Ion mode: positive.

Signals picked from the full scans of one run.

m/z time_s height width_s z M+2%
192.099 528 2.8e1 4 - -
111.017 535 1.3e2 8 - -
133.976 536 4.8e1 57 - -
141.960 537 5.4e1 18 - -
140.988 538 5.7e1 8 - -
187.928 538 2.8e1 12 - -
388.181 540 7.5e1 16 - -
121.064 541 4.3e1 14 - -
138.979 543 7.0e1 145 - -
125.965 543 3.2e1 45 - -
186.957 544 4.6e1 15 - -
154.967 544 3.3e1 71 - -
100.012 545 6.4e1 528 - -
418.222 545 4.8e1 13 1 -
387.177 547 2.2e2 16 - -
111.018 549 1.1e2 4 - -
418.218 549 6.1e1 12 - -
112.016 549 5.4e1 8 - -
466.220 549 2.8e1 15 - -
243.885 555 3.1e1 34 - -
140.952 558 3.4e1 9 - -
140.989 563 6.9e1 13 - -
142.989 565 3.1e1 8 - -
112.016 567 5.5e1 6 - -
137.964 569 4.6e1 59 - -
141.958 572 5.4e1 117 - -
140.950 574 4.0e1 19 - -
113.964 584 7.2e1 251 - -
139.989 585 3.9e1 20 - -
184.984 590 4.9e1 24 - -
140.951 590 3.1e1 14 - -
101.507 591 5.2e1 308 - -
145.955 595 5.9e1 108 - -
140.993 599 4.9e1 9 - -
138.978 600 6.5e1 15 - -
114.037 601 4.2e1 21 - -
178.036 605 7.7e1 20 - -
139.986 605 4.1e1 29 - -
137.965 608 4.0e1 72 - -
279.959 608 3.7e1 17 - -
111.018 613 1.3e2 11 - -
154.967 613 3.3e1 8 - -
187.924 615 2.7e1 38 - -
138.979 621 6.5e1 75 - -
101.009 623 4.8e1 94 1 -
184.985 628 5.5e1 24 - -
112.015 628 4.5e1 4 - -
140.993 630 5.1e1 28 - -
112.015 636 3.9e1 12 - -
139.989 638 3.5e1 40 - -
184.985 650 6.1e1 165 - -
112.015 656 4.9e1 11 - -
113.965 658 5.8e1 9 - -
187.927 659 2.9e1 7 - -
243.885 667 3.4e1 61 - -
140.994 670 5.0e1 22 - -
101.965 679 3.4e1 8 - -
140.989 680 5.4e1 15 - -
113.964 682 5.2e1 118 - -
111.018 686 2.2e2 4 - -
112.016 686 9.6e1 4 - -
140.994 687 4.7e1 6 - -
133.975 688 4.8e1 56 - -
139.987 696 3.7e1 48 - -
112.017 698 6.2e1 5 - -
140.992 703 4.9e1 10 - -
243.884 705 3.7e1 87 - -
145.955 706 5.5e1 118 - -
111.017 712 1.2e2 5 - -
112.015 712 5.8e1 7 - -
528.413 716 3.4e1 8 - -
484.389 718 3.5e1 6 - -
133.973 719 3.5e1 7 - -
396.330 719 2.8e1 7 - -
140.990 720 6.5e1 10 - -
186.980 727 3.2e1 17 - -
139.988 729 3.0e1 6 - -
158.965 733 3.5e1 5 - -
101.966 735 4.1e1 98 - -
140.992 736 4.7e1 13 - -
138.979 739 6.2e1 148 - -
182.963 740 3.2e1 42 - -
133.975 741 4.1e1 66 - -
158.962 741 2.8e1 19 - -
186.976 743 3.1e1 17 - -
139.989 746 3.0e1 12 - -
111.018 751 1.7e2 8 - -
112.015 751 7.1e1 8 - -
149.022 751 5.4e1 10 - -
100.508 752 2.6e2 553 - -
279.159 752 4.5e1 7 - -
182.964 761 2.8e1 13 - -
243.882 764 4.1e1 8 - -
139.990 765 2.9e1 11 - -
111.018 768 1.2e2 7 - -
112.016 768 5.5e1 7 - -
186.980 770 2.7e1 18 - -
141.957 771 3.4e1 36 - -
182.961 773 3.6e1 26 - -
186.982 785 2.7e1 24 - -
140.995 787 5.6e1 18 - -
139.990 787 3.8e1 14 - -
111.017 788 2.0e2 5 - -
112.016 788 7.6e1 5 - -
101.009 788 4.6e1 39 - -
142.988 789 2.9e1 8 - -
182.962 791 4.6e1 18 - -
243.884 795 4.4e1 63 - -
184.987 797 4.3e1 8 - -
139.988 800 3.2e1 68 - -
112.015 805 5.6e1 18 - -
140.988 807 5.4e1 9 - -
113.965 814 3.4e1 33 - -
117.961 815 4.6e1 32 - -
140.992 815 4.4e1 5 - -
243.886 824 4.6e1 20 - -
746.559 826 5.1e1 30 1 -
702.531 827 6.6e1 31 - -
702.540 830 7.2e1 18 - -
614.484 835 6.3e1 30 - -
659.513 835 2.9e1 10 - -
133.976 837 2.9e1 9 - -
570.458 838 6.5e1 30 1 -
482.398 839 3.6e1 8 - -
526.431 841 5.3e1 32 1 -
703.532 843 2.8e1 4 - -
243.881 846 5.1e1 8 - -
101.966 846 3.8e1 30 - -
658.510 848 6.7e1 13 - -
182.962 850 4.0e1 62 - -
614.475 851 6.8e1 7 1 -
140.994 851 3.5e1 19 - -
140.991 855 3.3e1 9 - -
115.963 858 4.9e1 14 - -
243.882 858 3.3e1 7 - -
427.379 864 3.4e1 23 - -
614.478 868 2.9e1 9 1 -
570.459 870 3.1e1 6 - -
256.263 875 7.0e1 6 - -
526.430 875 3.0e1 13 - -
243.881 877 4.1e1 14 - -
138.978 880 3.2e1 16 - -
270.279 887 9.7e1 6 - -
184.983 896 3.0e1 7 - -
140.991 902 3.2e1 10 - -
101.507 906 3.3e1 39 - -
145.956 906 3.0e1 29 - -
245.882 906 2.8e1 28 - -
243.884 908 6.7e1 58 - -
115.964 910 1.1e2 45 - -
182.962 910 5.1e1 27 - -
100.012 910 4.2e1 43 - -
138.979 911 6.0e1 38 - -
133.975 911 3.4e1 18 - -
113.965 911 2.9e1 34 - -
101.009 915 3.4e1 37 - -
145.953 915 2.9e1 34 - -
117.961 918 5.1e1 48 - -
139.991 918 3.1e1 9 - -
570.457 919 2.8e1 29 - -
133.972 920 2.8e1 10 - -
112.016 921 3.7e1 19 - -
111.018 922 8.5e1 14 - -
526.430 926 3.2e1 20 - -
256.261 926 3.1e1 5 - -
271.270 927 7.4e2 6 1 -
184.985 928 3.0e1 37 - -
702.539 930 2.8e1 21 - -
182.962 935 3.6e1 14 - -
245.883 935 3.2e1 17 - -
338.338 936 2.2e2 7 - -
339.341 937 8.4e1 14 - -
338.340 940 3.1e2 11 - -
384.344 940 2.2e2 10 1 -
526.424 941 2.8e1 4 - -
614.485 942 2.8e1 9 - -
147.932 945 3.3e1 9 - -
149.936 945 3.0e1 11 - -
111.019 946 5.9e1 7 - -
408.929 948 5.2e1 4 - -
391.280 948 2.9e1 28 - -
536.164 949 3.0e1 29 - -
570.462 950 3.0e1 22 - -
384.349 952 5.2e1 15 - -
102.092 955 2.9e1 10 - -
271.270 956 3.5e1 8 - -
284.293 957 1.4e2 5 1 -
102.089 959 3.0e1 11 - -
526.429 959 2.9e1 16 - -
536.157 960 2.9e1 14 - -
271.276 962 2.8e1 8 - -
149.932 980 2.8e1 49 - -
102.090 981 2.8e1 6 - -
101.070 990 2.0e2 117 - -
102.086 991 3.5e1 7 - -
391.285 1001 1.1e2 9 - -
612.175 1006 3.2e1 11 1 25
611.188 1007 4.5e1 11 - -
610.183 1010 6.9e1 8 - -
536.165 1017 1.3e2 5 1 -
338.338 1022 7.4e1 7 - -
102.127 1056 5.8e1 6 - -
112.087 1056 2.9e1 4 - -
102.091 1057 6.0e1 12 - -
430.917 1063 4.4e1 9 - -
226.950 1064 5.5e1 7 - -
482.822 1068 1.9e2 3 - -
100.508 1069 6.3e2 5 - -
139.989 1069 3.9e2 4 - -
133.976 1069 2.2e2 5 - -
101.012 1069 1.2e2 4 - -
135.973 1069 1.0e2 3 - -
274.899 1069 8.3e1 3 - -
119.960 1069 7.4e1 4 - -
146.985 1069 3.6e1 5 - -
378.803 1069 3.5e1 4 - -
102.507 1069 3.5e1 4 - -
115.964 1070 3.8e2 6 - -
111.018 1070 2.9e2 4 - -
182.963 1070 1.8e2 4 1 -
100.013 1070 1.4e2 6 - -
101.509 1070 1.3e2 4 - -
112.017 1070 1.3e2 4 - -
103.963 1070 7.2e1 8 - -
153.962 1070 5.2e1 5 - -
271.892 1070 5.0e1 7 - -
154.968 1071 1.7e2 9 - -
137.965 1071 1.5e2 8 - -
108.963 1071 8.0e1 12 - -
267.895 1071 6.5e1 6 - -
223.990 1071 5.9e1 9 - -
140.954 1072 2.2e2 9 - -
126.970 1073 5.1e1 7 - -
110.976 1073 3.6e1 7 - -
265.865 1073 3.0e1 7 - -
124.957 1074 4.3e1 11 - -
136.461 1074 3.2e1 12 - -
182.971 1075 1.0e2 5 - -
270.884 1075 6.0e1 8 - -
241.884 1075 3.7e1 9 - -
158.959 1076 4.7e2 20 - -
275.890 1076 5.2e1 9 - -
149.954 1076 3.6e1 14 - -
204.966 1076 2.9e1 13 - -
141.957 1077 5.4e2 19 - -
303.883 1077 1.4e2 9 - -
114.969 1077 1.1e2 17 - -
128.952 1077 1.1e2 19 - -
112.957 1077 1.1e2 15 - -
453.782 1077 8.7e1 16 - -
262.860 1077 6.1e1 7 - -
365.792 1077 2.9e1 10 - -
112.015 1077 2.8e1 13 - -
113.962 1078 4.1e2 18 - -
408.785 1078 1.1e2 11 - -
246.863 1078 9.7e1 14 - -
159.967 1078 9.2e1 14 - -
111.970 1078 5.4e1 15 - -
156.970 1078 4.8e1 13 - -
494.807 1078 3.1e1 10 - -
155.003 1078 3.1e1 14 - -
512.821 1078 2.9e1 4 - -
186.957 1079 2.4e2 29 - -
145.931 1079 1.2e2 23 - -
480.686 1079 4.6e1 15 - -
185.988 1079 3.9e1 14 - -
525.696 1079 2.8e1 11 - -
302.855 1080 7.6e1 18 - -
117.935 1080 6.8e1 21 - -
145.957 1081 5.4e1 12 - -
300.858 1081 5.3e1 15 - -
257.852 1081 5.0e1 17 - -
449.766 1081 3.3e1 15 - -
519.679 1081 3.0e1 14 - -
130.967 1082 1.1e2 19 1 -
304.857 1082 9.4e1 14 - -
287.886 1082 7.5e1 13 - -
443.768 1082 5.1e1 12 - -
439.753 1082 3.7e1 9 - -
405.753 1082 3.0e1 11 - -
182.977 1083 7.6e1 4 - -
255.850 1083 3.0e1 6 - -
446.767 1083 2.8e1 16 - -
403.746 1083 2.7e1 14 - -
332.848 1085 3.7e1 14 - -
253.858 1085 2.9e1 18 - -
253.854 1086 3.2e1 14 - -
262.862 1086 2.9e1 12 - -
442.762 1087 3.3e1 16 - -
142.964 1089 6.2e1 12 - -
302.852 1099 2.8e1 13 - -
142.991 1107 3.2e1 28 - -
114.965 1111 3.1e1 7 - -
140.996 1115 6.3e1 30 - -
139.988 1115 4.3e1 48 - -
145.927 1120 5.0e1 12 - -
182.968 1122 3.0e1 9 - -
297.083 1123 2.9e1 13 - -
154.965 1141 2.8e1 17 - -
186.958 1155 5.1e1 9 - -
